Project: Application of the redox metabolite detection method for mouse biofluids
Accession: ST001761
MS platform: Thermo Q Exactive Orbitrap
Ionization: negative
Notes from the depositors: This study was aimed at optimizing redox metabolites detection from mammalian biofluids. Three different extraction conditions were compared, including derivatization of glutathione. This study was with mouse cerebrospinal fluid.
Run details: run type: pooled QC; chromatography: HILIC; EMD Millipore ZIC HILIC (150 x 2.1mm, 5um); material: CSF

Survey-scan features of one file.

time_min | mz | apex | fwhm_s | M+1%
3.87 | 256.974 | 7.9e5 | 13 | -
3.87 | 164.989 | 7.7e5 | 21 | -
3.87 | 226.009 | 6.5e5 | 10 | -
3.87 | 168.984 | 6.4e5 | 19 | -
3.87 | 159.985 | 6.0e5 | 9 | -
3.87 | 241.974 | 5.3e5 | 8 | -
3.87 | 212.984 | 5.0e5 | 16 | -
3.87 | 259.963 | 4.0e5 | 12 | -
3.87 | 220.179 | 3.9e5 | 15 | -
3.87 | 286.972 | 3.9e5 | 9 | -
3.87 | 259.966 | 3.0e5 | 10 | -
3.87 | 269.248 | 2.2e5 | 38 | -
3.89 | 273.976 | 1.4e7 | 21 | -
3.89 | 261.512 | 2.3e5 | 23 | -
3.89 | 396.960 | 2.9e7 | 20 | -
3.89 | 153.997 | 2.8e7 | 23 | -
3.89 | 790.942 | 2.2e7 | 19 | 36
3.89 | 227.005 | 4.7e6 | 19 | 14
3.89 | 232.974 | 4.4e6 | 21 | 9
3.89 | 107.991 | 2.9e6 | 22 | -
3.89 | 154.985 | 2.5e6 | 21 | -
3.89 | 394.938 | 2.4e6 | 19 | -
3.89 | 203.995 | 1.7e6 | 22 | -
3.89 | 217.987 | 1.4e6 | 22 | -
3.89 | 394.944 | 1.4e6 | 9 | -
3.89 | 135.986 | 1.1e6 | 21 | -
3.89 | 276.988 | 1.1e6 | 9 | -
3.89 | 175.010 | 9.3e5 | 21 | -
3.89 | 106.996 | 6.7e5 | 22 | -
3.89 | 87.885 | 6.4e5 | 19 | -
3.89 | 174.002 | 6.3e5 | 22 | -
3.89 | 398.967 | 6.1e5 | 10 | -
3.89 | 123.986 | 5.7e5 | 21 | -
3.89 | 87.883 | 5.6e5 | 19 | -
3.89 | 321.985 | 5.2e5 | 18 | -
3.89 | 112.987 | 5.2e5 | 13 | -
3.89 | 277.995 | 4.9e5 | 11 | -
3.89 | 94.996 | 3.8e5 | 21 | -
3.89 | 352.981 | 3.2e5 | 13 | -
3.89 | 661.122 | 2.8e5 | 6 | -
3.91 | 306.985 | 4.7e7 | 20 | 12
3.91 | 352.971 | 1.5e6 | 18 | -
3.92 | 258.000 | 1.9e6 | 19 | -
3.92 | 244.973 | 1.7e6 | 20 | -
3.92 | 395.000 | 8.5e5 | 19 | -
3.92 | 794.937 | 6.9e5 | 7 | -
3.92 | 257.951 | 5.3e5 | 7 | -
3.92 | 258.091 | 5.2e5 | 10 | -
3.92 | 262.989 | 4.3e5 | 10 | -
3.92 | 261.990 | 4.0e5 | 12 | -
3.92 | 233.986 | 2.7e5 | 7 | -
3.92 | 235.977 | 2.1e5 | 6 | -
3.94 | 184.023 | 5.3e5 | 16 | -
3.94 | 258.999 | 5.1e5 | 7 | -
3.94 | 82.996 | 4.1e5 | 19 | -
3.94 | 153.988 | 3.6e5 | 4 | -
3.94 | 258.096 | 3.4e5 | 7 | -
3.94 | 343.968 | 2.7e5 | 7 | -
3.94 | 257.943 | 2.6e5 | 7 | -
3.94 | 184.961 | 2.5e5 | 6 | -
3.94 | 394.759 | 2.3e5 | 7 | -
3.94 | 326.188 | 2.0e5 | 4 | -
3.94 | 239.060 | 1.9e5 | 7 | -
3.97 | 110.991 | 7.7e6 | 7 | -
3.97 | 173.007 | 3.7e5 | 6 | -
3.97 | 258.012 | 3.4e5 | 4 | -
3.97 | 395.174 | 1.8e5 | 6 | -
3.99 | 395.007 | 2.2e5 | 6 | -
3.99 | 394.923 | 2.1e5 | 4 | -
3.99 | 257.951 | 2.0e5 | 3 | -
4.04 | 93.035 | 2.5e5 | 33 | -
4.04 | 258.999 | 2.0e5 | 4 | -
4.06 | 75.009 | 3.7e5 | 16 | -
4.06 | 129.092 | 2.1e5 | 104 | -
4.06 | 813.926 | 2.0e5 | 12 | -
4.09 | 94.981 | 4.2e6 | 46 | -
4.09 | 101.061 | 2.9e5 | 53 | -
4.16 | 151.040 | 2.2e5 | 131 | -
4.24 | 94.981 | 4.1e6 | 21 | -
4.24 | 117.019 | 2.1e5 | 152 | -
4.26 | 89.024 | 3.2e5 | 54 | -
4.29 | 426.937 | 2.8e5 | 14 | 25
4.29 | 293.176 | 1.8e5 | 186 | -
4.39 | 115.076 | 4.6e5 | 6 | -
4.39 | 121.030 | 4.2e5 | 64 | -
4.49 | 363.997 | 2.5e5 | 19 | -
4.51 | 229.016 | 2.7e5 | 23 | -
4.51 | 135.971 | 7.1e5 | 55 | -
4.51 | 115.076 | 4.7e5 | 20 | -
4.51 | 758.970 | 3.0e5 | 21 | 35
4.51 | 93.035 | 2.6e5 | 29 | -
4.54 | 362.993 | 1.6e6 | 21 | -
4.54 | 275.013 | 1.6e6 | 20 | 12
4.54 | 91.022 | 1.4e6 | 33 | -
4.54 | 143.108 | 9.7e5 | 79 | -
4.54 | 198.015 | 4.8e5 | 23 | 17
4.54 | 269.039 | 1.9e5 | 18 | 16
4.56 | 228.013 | 2.1e6 | 23 | -
4.59 | 94.981 | 3.9e6 | 15 | -
4.59 | 95.980 | 2.4e5 | 123 | -
